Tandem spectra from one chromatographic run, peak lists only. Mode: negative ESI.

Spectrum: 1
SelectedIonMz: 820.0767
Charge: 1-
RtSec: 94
productMz: [60.9183, 64.9478, 215.0445, 215.0703, 357.2697, 572.4511, 820.0718]
abundance: [21, 8, 49, 100, 9, 12, 61]

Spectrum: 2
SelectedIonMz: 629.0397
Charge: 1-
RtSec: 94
productMz: [57.0336, 60.9163, 69.0547, 78.1120, 215.0450, 381.1886, 494.9033, 496.5128, 609.0366, 629.0394]
abundance: [2, 4, 2, 2, 33, 2, 2, 2, 3, 100]

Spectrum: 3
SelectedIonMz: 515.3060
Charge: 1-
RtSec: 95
productMz: [87.0073, 96.9591, 215.7721, 215.7987, 515.3057]
abundance: [1, 12, 4, 3, 100]

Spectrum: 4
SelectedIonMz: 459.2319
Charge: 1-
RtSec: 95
productMz: [57.0336, 59.0128, 78.9582, 87.0079, 154.0613, 191.1076, 213.1482, 245.0911, 253.0638, 255.1966, 346.1197, 459.2310]
abundance: [1, 1, 4, 1, 1, 41, 1, 32, 3, 1, 1, 100]

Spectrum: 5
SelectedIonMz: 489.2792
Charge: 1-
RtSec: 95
productMz: [57.0336, 79.9565, 87.0079, 96.9594, 218.1902, 219.0114, 221.1541, 278.0665]
abundance: [35, 31, 31, 100, 21, 83, 38, 21]

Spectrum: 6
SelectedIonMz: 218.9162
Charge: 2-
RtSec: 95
productMz: [60.5630, 69.3974, 74.0539, 88.0394, 97.9315, 99.3198, 105.5469, 131.2060, 132.9901, 135.0231, 154.9914, 162.1039, 170.9870, 174.9892, 175.0366, 177.0920, 178.9924, 190.9899, 198.0509, 198.9816, 198.9994]
abundance: [12, 11, 9, 16, 9, 10, 10, 11, 21, 14, 19, 15, 29, 100, 28, 16, 61, 36, 11, 40, 69]

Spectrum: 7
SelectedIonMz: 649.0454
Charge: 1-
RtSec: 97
productMz: [57.0335, 61.9871, 135.1741, 145.8606, 213.0146, 259.1407, 347.0132, 367.0200, 414.8327, 415.0178, 434.0259, 435.0220, 482.9128, 587.4659, 629.0422, 649.0461]
abundance: [2, 2, 2, 2, 3, 2, 2, 3, 2, 3, 2, 20, 2, 2, 2, 100]

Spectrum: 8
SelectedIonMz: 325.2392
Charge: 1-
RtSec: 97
productMz: [57.0334, 59.0128, 73.0286, 135.0306, 183.0120, 197.0276, 198.0357, 211.0435, 212.0507, 215.1738, 215.1995, 253.2191, 263.2388, 264.9889, 265.2186, 267.0741, 276.9900, 281.2141, 281.2487, 283.2285, 284.9990, 304.9864, 307.1911, 307.2277, 325.2381]
abundance: [3, 2, 3, 3, 6, 14, 6, 2, 2, 3, 11, 2, 4, 2, 2, 5, 2, 2, 26, 3, 2, 3, 2, 22, 100]

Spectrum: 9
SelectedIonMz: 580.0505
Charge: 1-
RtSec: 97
productMz: [159.2083, 199.9055, 215.1870, 230.7654, 367.0359, 491.0497, 536.7912, 559.0283, 560.0445, 580.0497]
abundance: [1, 1, 12, 1, 9, 2, 1, 2, 2, 100]

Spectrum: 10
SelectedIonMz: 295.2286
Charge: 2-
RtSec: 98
productMz: [54.8229, 54.9047, 57.0335, 59.0127, 59.4752, 60.6009, 60.6040, 96.9589, 98.9548, 154.0616, 217.9095, 223.0051, 228.9885, 235.0026, 235.0650, 247.0018, 251.2052, 251.2380, 254.9853, 266.9926, 268.4638, 274.9914, 295.2283]
abundance: [1, 1, 2, 1, 1, 1, 1, 1, 1, 2, 4, 1, 1, 1, 1, 1, 1, 3, 1, 3, 1, 1, 100]

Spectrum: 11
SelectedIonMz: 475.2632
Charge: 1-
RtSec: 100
productMz: [57.0333, 78.9581, 89.0233, 96.9593, 97.9256, 189.1290, 205.1599, 207.1034, 207.1391, 213.0142, 215.8664, 269.0592, 269.0951, 285.1264, 414.9888, 475.2675]
abundance: [2, 33, 5, 2, 1, 2, 11, 3, 2, 3, 18, 5, 24, 3, 2, 100]

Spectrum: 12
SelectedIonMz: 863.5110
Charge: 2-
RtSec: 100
productMz: [213.0117, 301.6568, 435.0222, 580.0488, 650.0496, 682.0411, 701.8149]
abundance: [26, 69, 100, 40, 29, 36, 34]

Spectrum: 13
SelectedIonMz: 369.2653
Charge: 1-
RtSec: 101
productMz: [57.0334, 59.0126, 60.9161, 73.0283, 81.0184, 83.0487, 87.0075, 97.0645, 111.0438, 236.1989, 243.1621, 255.1954, 267.2316, 300.9919, 305.2483, 307.2276, 307.2638, 309.2427, 311.1694, 311.2217, 323.2587, 325.2740, 327.2542, 328.9830, 333.2428, 348.9887, 351.2537, 369.2628]
abundance: [6, 4, 5, 5, 2, 2, 4, 2, 2, 2, 2, 4, 3, 2, 5, 3, 12, 7, 3, 12, 4, 10, 2, 3, 3, 2, 20, 100]

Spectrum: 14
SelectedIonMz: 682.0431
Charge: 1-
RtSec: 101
productMz: [60.9140, 77.9686, 143.0106, 168.2166, 213.0148, 229.0095, 232.1389, 301.7066, 304.2407, 453.0334, 529.4147, 650.0613, 682.0444]
abundance: [8, 5, 19, 5, 31, 6, 5, 8, 4, 100, 4, 6, 43]

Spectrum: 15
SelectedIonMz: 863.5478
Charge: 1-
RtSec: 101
productMz: [60.9114, 60.9148, 144.0227, 169.9984, 208.8652, 213.0141, 392.3270, 435.0243, 585.8394]
abundance: [86, 44, 36, 39, 33, 100, 38, 52, 39]

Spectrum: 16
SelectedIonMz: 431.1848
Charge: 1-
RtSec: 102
productMz: [78.9580, 87.0079, 143.0498, 163.0162, 173.0579, 199.0375, 231.0750, 305.2986, 350.9886, 355.1699, 385.1784, 390.9933, 403.1869, 411.0039, 431.1882]
abundance: [16, 5, 6, 7, 45, 64, 100, 5, 4, 9, 5, 6, 8, 18, 33]

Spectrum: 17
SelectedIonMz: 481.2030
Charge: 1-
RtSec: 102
productMz: [78.9580, 80.9653, 93.0333, 133.0651, 211.0763, 227.1074, 296.2090, 420.9905, 440.9954, 461.0022, 481.2029]
abundance: [2, 1, 2, 7, 18, 17, 2, 2, 3, 6, 100]

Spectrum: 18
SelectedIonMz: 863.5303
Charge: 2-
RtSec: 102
productMz: [215.5962, 215.6224, 387.0220, 435.0181, 470.2133, 649.0466, 650.0432, 738.0454, 745.0544, 1648.4445]
abundance: [100, 65, 20, 39, 15, 16, 19, 15, 16, 16]

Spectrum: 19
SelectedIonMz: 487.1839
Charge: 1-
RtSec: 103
productMz: [52.9286, 56.9853, 59.0128, 73.0397, 87.0076, 137.8478, 173.0574, 259.1067, 357.7710, 406.9970, 487.1815]
abundance: [4, 4, 6, 75, 6, 5, 13, 100, 5, 5, 61]

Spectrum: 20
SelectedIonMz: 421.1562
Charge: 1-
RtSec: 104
productMz: [80.9642, 155.9072, 216.8833, 360.9967, 377.3074, 380.9785, 417.1938, 421.1613]
abundance: [100, 2, 17, 3, 3, 2, 2, 3]

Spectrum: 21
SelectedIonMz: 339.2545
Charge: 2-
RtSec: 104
productMz: [57.0336, 60.9149, 71.0494, 72.6783, 73.0283, 81.0499, 83.0491, 183.0115, 277.2549, 278.9865, 279.2343, 290.9859, 295.2280, 295.2650, 297.2466, 298.9971, 313.2096, 318.9850, 321.2066, 321.2436, 339.2545, 349.1514]
abundance: [6, 6, 2, 2, 3, 2, 2, 6, 7, 4, 5, 4, 6, 25, 2, 3, 2, 7, 3, 16, 100, 2]

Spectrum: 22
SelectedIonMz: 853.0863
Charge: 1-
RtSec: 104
productMz: [162.0920, 213.0141, 249.0944, 318.2696, 596.6232, 853.0887]
abundance: [17, 25, 19, 19, 19, 100]

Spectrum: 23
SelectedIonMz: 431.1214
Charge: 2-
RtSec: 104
productMz: [51.6461, 60.7298, 77.2222, 78.9582, 96.9591, 103.4414, 113.0596, 125.0966, 139.3395, 143.0506, 163.0161, 171.0558, 173.0579, 187.0982, 199.0374, 215.9673, 215.9920, 231.0105, 231.0750, 307.4225, 350.9883, 355.1698, 381.2993, 385.1783, 390.9967, 403.1879, 411.0049, 431.1206]
abundance: [5, 11, 5, 15, 4, 4, 5, 5, 4, 5, 6, 6, 43, 5, 67, 38, 8, 7, 100, 5, 7, 11, 5, 5, 14, 8, 17, 20]

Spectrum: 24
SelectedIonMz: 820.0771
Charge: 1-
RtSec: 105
productMz: [60.9177, 60.9211, 169.8904, 207.7671, 215.0547, 215.0806, 284.2143, 312.7936, 390.4621, 593.7407, 820.0705]
abundance: [15, 15, 9, 8, 100, 26, 9, 7, 9, 8, 49]

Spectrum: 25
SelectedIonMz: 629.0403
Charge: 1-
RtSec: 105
productMz: [59.0129, 60.9162, 214.9635, 214.9908, 215.0194, 215.0525, 215.0857, 239.2370, 319.9533, 609.0405, 629.0394]
abundance: [2, 5, 3, 3, 3, 17, 3, 2, 2, 3, 100]

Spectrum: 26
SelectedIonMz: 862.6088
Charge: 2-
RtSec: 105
productMz: [60.6273, 68.4779, 81.0140, 85.3049, 102.6280, 168.6294, 189.0087, 191.7736, 213.0148, 217.4154, 217.4415, 388.2839, 418.8505, 612.9817]
abundance: [36, 25, 23, 26, 26, 22, 23, 25, 70, 100, 62, 28, 27, 25]

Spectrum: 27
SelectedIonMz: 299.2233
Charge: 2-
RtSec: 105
productMz: [57.0335, 60.7047, 60.8521, 68.9946, 84.6657, 87.0074, 97.0641, 103.3565, 112.9844, 116.0797, 162.1246, 164.7517, 176.1631, 185.0072, 189.9018, 216.2534, 218.9855, 232.9851, 237.1831, 237.1951, 237.2222, 248.9935, 250.9926, 278.9856, 281.1843, 281.2125, 299.2226, 301.6624]
abundance: [2, 2, 1, 2, 1, 5, 1, 1, 4, 1, 1, 1, 1, 3, 1, 13, 1, 2, 1, 1, 29, 1, 1, 11, 2, 52, 100, 2]

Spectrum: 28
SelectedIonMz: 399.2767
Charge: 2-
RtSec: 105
productMz: [56.4684, 57.0335, 59.0128, 60.1289, 60.7051, 71.0129, 87.0076, 97.0653, 106.6275, 216.2331, 216.2595, 245.1906, 255.1968, 297.2439, 309.2442, 313.2396, 337.2739, 338.9918, 353.2698, 358.9925, 374.7650, 378.9883, 381.2622, 399.2715]
abundance: [6, 11, 10, 6, 12, 7, 21, 7, 5, 40, 19, 5, 9, 22, 17, 7, 25, 10, 8, 13, 6, 14, 13, 100]

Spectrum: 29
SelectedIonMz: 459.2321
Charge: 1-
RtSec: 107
productMz: [78.9581, 191.1075, 245.0911, 253.0642, 443.2019, 459.2314]
abundance: [3, 29, 12, 2, 1, 100]

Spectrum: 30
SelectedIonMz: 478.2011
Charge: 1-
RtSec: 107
productMz: [78.9580, 87.9567, 92.0752, 165.0553, 180.0790, 193.0740, 210.0768, 272.0335, 461.2041, 469.5219, 478.2007]
abundance: [5, 1, 1, 1, 14, 7, 3, 26, 1, 1, 100]

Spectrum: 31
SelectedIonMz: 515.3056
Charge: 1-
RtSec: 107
productMz: [87.0079, 96.9593, 179.0706, 197.9136, 216.1590, 216.1856, 324.1745, 515.3047]
abundance: [3, 8, 3, 2, 17, 9, 3, 100]

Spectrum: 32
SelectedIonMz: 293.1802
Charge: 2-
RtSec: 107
productMz: [60.6215, 79.9563, 96.9592, 163.0037, 191.0712, 193.0870, 217.5038, 252.9883, 272.9963, 293.1797, 301.6624]
abundance: [1, 1, 50, 4, 6, 2, 5, 4, 4, 100, 1]

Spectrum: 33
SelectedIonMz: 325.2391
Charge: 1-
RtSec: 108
productMz: [183.0118, 184.0198, 197.0275, 198.0353, 212.0508, 215.1782, 215.2050, 281.2489, 307.2290, 325.2363]
abundance: [20, 12, 80, 46, 8, 15, 18, 31, 27, 100]

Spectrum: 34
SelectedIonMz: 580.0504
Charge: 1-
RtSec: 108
productMz: [60.9154, 86.9641, 161.0133, 301.7049, 367.0352, 491.0442, 559.0431, 560.0470, 580.0503]
abundance: [2, 1, 1, 2, 9, 1, 2, 2, 100]

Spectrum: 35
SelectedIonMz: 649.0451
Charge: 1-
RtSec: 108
productMz: [59.9305, 347.0129, 398.9882, 435.0225, 629.0450, 649.0460]
abundance: [1, 3, 1, 18, 2, 100]

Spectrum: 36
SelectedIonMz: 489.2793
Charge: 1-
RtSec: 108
productMz: [53.9142, 96.9590, 97.0655, 118.1041, 130.9428, 154.8041, 205.1596, 221.1557, 237.2580, 309.6795, 489.2771]
abundance: [1, 3, 2, 1, 1, 2, 2, 2, 1, 2, 100]

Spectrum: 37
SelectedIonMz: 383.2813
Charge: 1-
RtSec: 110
productMz: [57.0335, 59.0126, 63.9536, 73.0283, 85.0287, 87.0078, 139.1111, 176.0437, 181.1588, 215.1726, 257.7610, 281.2143, 293.2852, 295.2646, 297.2448, 302.9893, 309.2448, 321.2802, 322.9934, 323.2594, 325.1862, 325.2345, 337.2756, 339.2901, 342.9829, 347.2582, 365.2703, 383.2810]
abundance: [3, 4, 1, 4, 2, 13, 1, 1, 1, 18, 1, 1, 2, 2, 4, 2, 5, 19, 1, 1, 5, 2, 12, 5, 1, 6, 20, 100]

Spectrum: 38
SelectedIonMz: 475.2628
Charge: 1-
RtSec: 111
productMz: [59.0128, 78.9581, 79.8684, 88.0160, 89.1027, 89.1122, 134.9047, 205.1602, 207.1025, 213.0143, 269.0598, 269.0956, 285.1278, 394.9966, 426.6889, 444.3996, 475.2692]
abundance: [4, 82, 3, 3, 3, 3, 3, 18, 11, 4, 11, 59, 6, 3, 3, 3, 100]

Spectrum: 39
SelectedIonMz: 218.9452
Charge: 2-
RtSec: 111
productMz: [60.7563, 62.1252, 101.2730, 115.6924, 132.9898, 154.9922, 170.9872, 174.9896, 175.0373, 178.9928, 190.9910, 198.9820, 199.0001, 199.0167, 215.7827]
abundance: [18, 8, 8, 10, 13, 16, 29, 95, 20, 44, 38, 37, 61, 14, 100]

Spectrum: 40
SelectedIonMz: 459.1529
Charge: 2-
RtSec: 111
productMz: [51.9621, 57.0336, 60.7538, 78.9578, 99.7864, 113.8246, 142.4668, 168.3964, 191.1075, 215.7741, 245.0909, 253.0640, 378.9916, 459.1525]
abundance: [2, 3, 4, 8, 2, 2, 2, 2, 74, 28, 100, 17, 2, 25]

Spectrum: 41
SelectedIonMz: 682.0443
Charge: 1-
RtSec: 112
productMz: [56.9216, 65.0299, 79.8722, 88.9066, 111.8753, 143.0106, 213.0151, 215.2496, 215.2748, 239.0117, 278.1373, 453.0336, 650.0531, 682.0460]
abundance: [4, 4, 4, 5, 5, 20, 33, 64, 5, 8, 5, 100, 10, 58]

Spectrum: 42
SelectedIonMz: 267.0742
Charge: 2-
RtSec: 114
productMz: [98.9550, 135.0305, 223.2070, 267.0742]
abundance: [8, 100, 2, 42]

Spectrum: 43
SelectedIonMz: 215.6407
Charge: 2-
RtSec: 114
productMz: [57.0335, 59.0128, 60.5161, 60.5610, 60.5638, 73.0285, 87.0083, 87.9505, 108.6582, 116.9947, 121.3188, 125.8725, 126.8805, 127.8694, 128.9952, 153.0921, 153.1282, 157.8621, 159.0418, 166.9928, 169.1594, 171.1027, 175.0003, 194.9882, 195.0060, 197.1185, 219.1062]
abundance: [6, 6, 5, 6, 6, 5, 7, 5, 5, 5, 6, 100, 9, 6, 11, 7, 12, 28, 7, 22, 19, 13, 7, 34, 10, 10, 25]

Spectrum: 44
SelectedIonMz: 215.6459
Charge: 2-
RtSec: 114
productMz: [57.0337, 59.0127, 60.5597, 60.9185, 70.9344, 87.0077, 125.0964, 125.8725, 126.8802, 128.9945, 153.0905, 153.1278, 157.8623, 159.0413, 166.9921, 169.1592, 171.1024, 182.8598, 186.9990, 194.9874, 195.0052, 197.1173, 219.0844, 219.1232, 233.2137]
abundance: [5, 9, 5, 8, 5, 7, 10, 100, 13, 7, 6, 17, 30, 9, 19, 20, 13, 7, 5, 30, 8, 6, 11, 7, 5]

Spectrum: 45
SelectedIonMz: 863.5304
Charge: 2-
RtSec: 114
productMz: [213.0109, 220.2168, 301.7087, 315.1367, 367.0155, 435.0186, 475.0326, 629.0350, 702.2955, 702.4202]
abundance: [28, 32, 68, 32, 42, 100, 28, 32, 61, 35]

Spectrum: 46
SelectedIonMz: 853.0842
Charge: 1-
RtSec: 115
productMz: [61.9871, 172.9976, 311.1724, 853.0867]
abundance: [19, 20, 21, 100]

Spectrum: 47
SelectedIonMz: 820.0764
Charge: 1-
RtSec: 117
productMz: [60.9195, 107.0678, 175.9910, 215.0574, 215.0838, 280.2817, 820.0795]
abundance: [22, 8, 7, 100, 19, 9, 35]

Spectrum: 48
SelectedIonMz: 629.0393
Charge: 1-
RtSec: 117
productMz: [50.0069, 60.9174, 115.8823, 215.9477, 301.7176, 379.4683, 503.0352, 560.0304, 629.0394]
abundance: [2, 4, 2, 2, 2, 2, 2, 2, 100]

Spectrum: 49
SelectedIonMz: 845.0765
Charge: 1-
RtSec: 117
productMz: [76.8948, 114.0279, 172.8864, 216.8715, 216.8972, 301.7017, 845.0812]
abundance: [19, 16, 15, 39, 100, 27, 44]

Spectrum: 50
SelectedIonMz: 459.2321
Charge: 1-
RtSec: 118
productMz: [78.9580, 177.8701, 191.1076, 219.1086, 245.0908, 253.0640, 277.2166, 286.9995, 358.9904, 443.2042, 459.2307]
abundance: [4, 1, 22, 3, 27, 11, 1, 1, 1, 1, 100]

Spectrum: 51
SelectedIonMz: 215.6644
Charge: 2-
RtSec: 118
productMz: [60.5643, 67.9287, 71.4654, 82.2957, 96.9590, 107.7393, 111.0805, 125.8725, 126.8800, 127.8698, 128.9951, 153.0914, 153.1279, 157.8627, 159.0419, 166.9918, 167.0084, 169.1593, 171.1022, 194.9872, 195.0056, 197.1186, 219.0989, 219.1245]
abundance: [5, 3, 3, 3, 4, 3, 4, 100, 7, 7, 5, 3, 9, 25, 5, 11, 4, 10, 7, 12, 4, 5, 10, 6]

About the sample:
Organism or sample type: Danio rerio
Acquired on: Thermo Q Exactive HF-X Orbitrap
Study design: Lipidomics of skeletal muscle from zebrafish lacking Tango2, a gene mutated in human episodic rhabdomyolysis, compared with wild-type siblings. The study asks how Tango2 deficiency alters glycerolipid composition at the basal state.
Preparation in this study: Whole zebrafish (4 weeks) homogenized in MTBE/methanol/water; upper phase dried, reconstituted in IPA. Reversed-phase C18 UPLC, Q Exactive, positive/negative switching, data-dependent MS/MS; LipidSearch.
Run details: material: muscle; genotype: wild type; time: 4 weeks; method: reversed phase C18, positive/negative switching, lipidomics
Project: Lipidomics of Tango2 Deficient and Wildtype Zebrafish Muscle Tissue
